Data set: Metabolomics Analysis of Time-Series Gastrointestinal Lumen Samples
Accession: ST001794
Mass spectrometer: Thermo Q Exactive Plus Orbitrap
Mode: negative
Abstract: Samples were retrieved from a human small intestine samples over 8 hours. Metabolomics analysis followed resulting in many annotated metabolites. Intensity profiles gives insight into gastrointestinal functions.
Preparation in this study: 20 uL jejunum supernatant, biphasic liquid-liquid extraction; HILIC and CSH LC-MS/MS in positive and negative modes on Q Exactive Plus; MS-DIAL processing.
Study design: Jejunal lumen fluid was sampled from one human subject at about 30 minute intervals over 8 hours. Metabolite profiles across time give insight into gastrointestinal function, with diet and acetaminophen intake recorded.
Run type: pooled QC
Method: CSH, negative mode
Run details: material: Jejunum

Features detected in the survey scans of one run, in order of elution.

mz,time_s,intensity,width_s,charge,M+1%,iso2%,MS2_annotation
141.015,18,4.2e6,5,-,-,-,
367.242,21,1.2e6,2,-,-,-,
353.086,22,2.4e7,2,1,18,-,Chlorogenic Acid; C16H18O9 [M-H]-
191.054,22,1.4e7,2,1,8,2,
367.102,22,2.6e6,2,-,-,-,C17H19O9-
197.030,22,1.7e6,1,-,-,-,
415.032,22,3.7e7,2,1,17,3,
179.033,22,1.2e7,2,1,11,-,
437.047,22,9.3e6,1,-,-,-,
230.011,22,2.3e6,2,-,-,-,
564.079,22,2.1e6,2,-,-,-,
189.002,22,1.8e6,2,-,-,-,
363.097,22,1.4e6,2,-,-,-,
197.806,22,1.3e6,2,-,-,-,
135.043,22,1.3e6,2,-,-,-,
532.266,23,1.0e7,1,-,-,-,
548.261,23,4.4e6,1,-,-,-,
187.096,23,3.8e6,3,-,-,-,
273.006,23,3.2e6,2,1,10,-,
534.262,23,2.9e6,1,-,-,-,
129.018,23,1.6e6,3,-,-,-,
258.991,23,1.3e6,2,-,-,-,
511.300,23,1.3e6,2,1,41,-,
245.011,23,1.2e6,2,-,-,-,
464.299,23,8.5e7,2,1,28,6,
448.305,23,8.0e7,2,1,30,-,
484.281,23,4.0e6,2,1,28,30,
186.112,23,1.6e6,3,-,-,-,
498.287,23,5.8e7,2,1,29,3,
514.282,23,3.3e7,2,1,31,4,
446.289,23,2.3e6,2,1,41,-,
496.272,23,1.3e6,3,1,34,-,
341.107,24,6.3e6,2,1,15,-,
401.128,24,5.7e6,2,1,17,-,
790.420,24,1.9e6,1,-,-,-,
806.416,24,1.6e6,2,1,37,-,
503.159,24,1.5e6,2,-,-,-,
563.180,24,1.3e6,2,-,-,-,
215.031,24,2.5e7,2,1,7,32,
367.103,24,2.4e7,1,1,13,-,C17H19O9-
181.070,24,1.8e7,3,1,7,2,
369.119,24,1.5e7,2,-,-,-,
179.055,24,1.1e7,3,1,7,1,
377.084,24,7.2e6,4,1,12,35,
217.047,24,6.6e6,2,-,-,-,
391.287,24,6.0e6,3,1,26,-,
366.107,24,6.0e6,1,-,-,-,
161.044,24,5.4e6,2,1,6,-,
219.044,24,2.2e6,2,-,-,-,
143.033,24,1.9e6,2,-,-,-,
335.076,25,5.4e7,2,1,18,3,
130.085,25,8.2e6,2,1,6,-,
310.149,25,2.1e6,2,-,-,-,
269.087,25,1.9e6,2,-,-,-,
180.065,25,1.8e6,2,-,-,-,
344.133,25,1.8e6,2,-,-,-,
279.088,25,1.4e6,2,-,-,-,
217.002,25,5.7e6,2,-,-,-,
233.065,25,3.8e6,3,-,-,-,
164.070,25,2.8e6,4,1,8,-,
173.044,25,2.2e6,3,-,-,-,
299.102,25,1.2e6,2,-,-,-,
157.085,25,1.2e6,4,-,-,-,
130.086,26,6.8e6,4,1,8,-,
171.101,26,5.8e6,2,1,12,-,
305.022,26,1.9e6,5,-,-,-,
228.159,26,1.8e6,3,-,-,-,
141.015,26,4.6e7,6,1,5,1,
223.019,26,2.5e6,5,-,-,-,
464.299,27,6.6e7,2,1,29,-,
150.054,27,2.6e7,3,1,9,-,
514.282,27,2.3e7,2,-,-,-,
546.302,27,2.5e6,2,1,42,-,
242.175,27,2.0e7,3,1,15,-,C13H24NO3-
221.117,27,4.3e6,3,1,11,-,
628.368,27,1.3e6,2,-,-,-,
530.307,28,9.4e6,3,1,31,7,
365.086,28,2.9e6,5,-,-,-,C17H17O9-
156.989,28,1.2e6,5,-,-,-,
448.305,28,3.2e8,3,1,29,5,
498.287,28,1.8e8,2,1,29,3,
897.618,28,4.0e6,2,1,63,-,
580.290,28,3.0e6,3,1,24,-,
124.572,28,2.0e6,2,-,-,-,
501.286,28,1.9e6,3,-,-,-,
554.313,28,1.8e6,2,-,-,-,
465.320,28,1.5e6,2,1,25,-,
212.129,28,1.3e6,12,-,-,-,
556.329,28,2.3e7,2,1,28,-,
193.049,28,2.3e6,3,1,9,-,
506.346,28,1.8e6,2,-,-,-,
270.206,28,1.6e6,2,-,-,-,C15H28NO3-
158.059,30,4.6e6,2,1,10,-,
515.302,31,5.8e6,2,1,30,-,
551.302,31,1.3e6,2,1,34,-,
482.292,31,1.5e7,2,1,28,2,
432.310,31,2.6e6,2,1,29,-,
339.264,33,1.1e7,2,1,21,2,
540.334,33,1.6e6,2,1,28,-,
212.019,33,1.2e6,6,1,10,-,
